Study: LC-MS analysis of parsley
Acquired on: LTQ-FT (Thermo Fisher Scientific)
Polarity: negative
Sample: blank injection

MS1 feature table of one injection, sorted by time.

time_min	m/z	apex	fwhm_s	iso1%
77.41	307.1952	1.5e3	159	24
77.46	581.5874	2.4e3	23	-
77.46	850.0023	1.0e3	27	-
77.52	381.0519	8.6e2	60	-
77.58	317.2156	1.5e3	227	-
77.58	581.6341	1.2e3	27	-
77.58	650.0629	1.1e3	27	-
77.63	650.0247	2.4e3	54	-
77.69	526.2224	2.3e3	17	-
77.85	311.1690	1.9e3	95	-
77.85	492.1270	1.3e3	337	-
77.91	581.5922	2.7e3	27	-
77.91	526.2030	2.4e3	10	-
77.91	650.0136	2.2e3	37	-
77.91	613.9013	1.9e3	17	-
77.96	581.6022	2.8e3	57	-
77.96	526.2102	2.5e3	43	-
77.96	736.6890	1.6e3	33	-
77.96	690.6476	1.5e3	54	-
77.96	341.2338	1.4e3	23	-
77.96	356.4677	1.1e3	20	-
77.96	334.8645	9.1e2	20	-
78.02	480.4577	1.9e3	47	-
78.13	341.2338	1.3e3	53	-
78.13	409.2885	1.1e3	27	-
78.13	502.3077	8.9e2	40	-
78.19	650.0403	2.5e3	37	-
78.19	526.2241	2.4e3	27	-
78.19	613.9259	1.8e3	20	-
78.19	736.7042	1.7e3	60	-
78.19	690.6669	1.5e3	30	-
78.19	1381.2895	1.3e3	37	-
78.19	1004.5901	8.4e2	37	-
78.24	581.6108	2.6e3	57	-
78.24	480.9706	2.6e3	942	-
78.24	690.6561	1.6e3	17	-
78.24	552.5285	1.5e3	17	-
78.24	381.0574	8.9e2	57	-
78.30	239.1291	1.1e3	23	-
78.30	409.2831	9.1e2	30	-
78.30	195.1395	8.8e2	23	-
78.46	526.2300	2.7e3	27	-
78.46	285.2075	2.0e3	30	-
78.46	480.4720	2.0e3	30	-
78.46	613.9361	1.8e3	30	-
78.46	690.6754	1.7e3	27	-
78.46	442.0362	1.3e3	33	-
78.46	409.2929	1.1e3	47	-
78.46	356.4793	9.9e2	43	-
78.46	334.8754	8.7e2	47	-
78.52	552.5434	1.6e3	30	-
78.52	570.1989	9.7e2	268	-
78.52	550.1416	9.6e2	53	-
78.57	736.7187	1.6e3	33	-
78.57	1381.3145	1.3e3	17	-
78.63	581.6380	2.2e3	37	-
78.63	526.2435	1.9e3	33	-
78.63	613.9481	1.6e3	33	-
78.63	736.7346	1.5e3	23	-
78.63	480.4841	1.4e3	37	-
78.63	552.5523	1.4e3	54	-
78.63	690.6900	1.2e3	23	-
78.68	271.1918	1.3e3	27	-
78.68	650.0184	1.3e3	30	-
78.68	394.9764	9.3e2	53	-
78.68	920.8698	8.2e2	74	-
78.74	526.2075	1.6e3	33	-
78.74	736.6914	1.3e3	30	-
78.74	474.2109	1.1e3	375	-
78.74	339.2363	8.6e2	27	-
78.85	1105.0304	1.2e3	114	-
78.85	1004.5824	9.5e2	23	-
78.85	1227.8133	8.2e2	37	-
78.91	581.6150	2.6e3	27	-
78.91	613.9258	2.0e3	27	-
78.91	552.5325	1.6e3	23	-
78.91	442.0277	1.3e3	44	-
78.91	252.0752	8.3e2	60	-
79.02	581.6274	2.4e3	20	-
79.02	650.0501	2.2e3	27	-
79.02	526.2343	2.1e3	17	-
79.02	480.4772	1.8e3	13	-
79.02	251.1657	1.0e3	21	-
79.02	313.2388	8.0e2	117	-
79.07	295.1555	1.3e3	24	-
79.20	850.0338	1.2e3	46	-
79.20	381.0567	9.7e2	56	-
79.25	581.6081	2.9e3	33	-
79.25	650.0297	2.7e3	33	-
79.25	690.6524	1.8e3	46	-
79.25	442.0230	1.4e3	27	-
79.25	356.4734	1.1e3	24	-
79.25	334.8685	9.9e2	42	-
79.30	312.1723	9.5e2	157	-
79.36	581.5932	2.7e3	16	-
79.36	650.0149	2.4e3	16	-
79.36	613.9040	1.9e3	16	-
79.36	736.6791	1.9e3	16	-
79.36	690.6380	1.6e3	16	-
79.36	552.5140	1.5e3	19	-
79.36	1105.0044	1.2e3	20	-
79.36	789.2973	7.9e2	19	-
79.41	480.4511	2.0e3	16	-
79.52	317.2157	1.4e3	93	-
79.57	581.5836	3.3e3	16	-
79.57	736.6664	2.2e3	22	-
79.57	552.5052	1.7e3	16	-
79.57	442.0020	1.5e3	32	-
79.57	356.4573	1.2e3	29	-
79.57	409.2647	1.2e3	23	-
79.57	485.2738	8.7e2	26	-
79.57	315.7172	8.2e2	41	-
79.63	526.1936	2.9e3	13	-
79.63	480.4383	2.4e3	25	-
79.63	613.8900	2.3e3	13	-
79.63	690.6245	1.9e3	22	-
79.63	1104.9817	1.4e3	22	-
79.63	502.2757	1.0e3	35	-
79.63	789.2816	1.0e3	22	-
79.68	649.9974	2.6e3	22	-
79.68	334.8512	1.2e3	35	-
79.68	342.9801	1.2e3	42	-
79.68	409.2594	1.1e3	25	-
79.68	356.4536	1.1e3	29	-
79.68	381.0339	1.1e3	50	-
79.73	269.1316	1.9e3	54	23
79.79	581.6039	2.7e3	25	-
79.79	650.0289	2.5e3	28	-
79.79	736.6919	1.8e3	19	-
79.79	442.0197	1.3e3	13	-
79.79	409.2834	1.1e3	25	-
79.79	789.3121	9.2e2	19	-
79.89	581.5939	3.4e3	25	-
79.89	526.2052	3.1e3	25	-
79.89	480.4505	2.3e3	47	-
79.89	736.6809	2.1e3	16	-
79.89	690.6404	1.9e3	37	-
79.89	552.5131	1.6e3	22	-
79.89	1105.0065	1.3e3	25	-
79.89	356.4671	1.2e3	38	-
79.89	325.1847	1.1e3	219	-
79.89	1004.5538	9.8e2	22	-
79.89	381.0509	9.8e2	28	-
79.94	650.0161	2.9e3	25	-
79.94	613.9011	2.2e3	25	-
79.94	285.0328	1.7e3	22	-
79.94	334.8595	1.3e3	25	-
79.94	356.4625	1.2e3	28	-
79.94	920.8441	8.3e2	59	-
79.99	526.1846	2.3e3	16	-
79.99	480.4307	1.5e3	22	-
80.05	330.9802	1.8e3	121	-
80.15	356.4572	1.1e3	25	-
80.15	359.2627	1.0e3	278	-
80.21	526.1904	2.7e3	28	-
80.21	849.9857	1.2e3	53	-
80.26	526.2107	3.0e3	15	-
80.26	552.5164	1.9e3	28	-
80.26	850.0150	1.4e3	15	-
80.26	334.8626	1.2e3	9	-
80.31	356.4621	1.1e3	22	-
80.31	409.2688	1.1e3	49	-
80.36	526.1822	1.7e3	22	-
80.36	581.5659	1.6e3	15	-
80.36	649.9808	1.4e3	25	-
80.36	613.8722	1.3e3	37	-
80.41	581.5833	2.9e3	34	-
80.41	526.1958	2.9e3	34	-
80.41	650.0036	2.7e3	25	-
80.41	690.6239	1.7e3	28	-
80.41	1381.2190	1.6e3	31	-
80.41	1104.9956	1.5e3	37	-
80.41	442.0053	1.4e3	50	-
80.41	381.0390	1.1e3	46	-
80.41	334.8537	1.0e3	59	-
80.41	1004.5502	9.9e2	55	-
80.41	789.2887	9.3e2	41	-
80.41	1227.7679	9.2e2	28	-
80.41	425.0044	8.2e2	25	-
80.46	613.8916	2.2e3	31	-
80.46	480.4410	2.1e3	15	-
80.46	736.6680	2.0e3	34	-
80.46	485.2738	1.4e3	50	-
80.51	558.2995	1.7e3	172	36
80.56	380.2810	2.6e3	25	18
80.56	442.0170	1.4e3	18	-
80.56	381.0499	9.6e2	15	-
80.61	409.2730	1.2e3	40	-
80.67	526.2283	1.8e3	40	-
80.67	581.6210	1.6e3	9	-
80.67	1105.0218	1.4e3	46	-
80.67	650.0478	1.3e3	9	-
80.67	613.9335	1.2e3	9	-
80.72	1227.7379	1.0e3	31	-
80.81	526.2112	2.7e3	46	-
80.81	485.2736	1.7e3	21	-
80.81	311.2232	9.7e2	55	-
80.81	789.3154	9.3e2	31	-
80.81	502.2928	8.9e2	43	-
80.87	581.6005	3.1e3	49	-
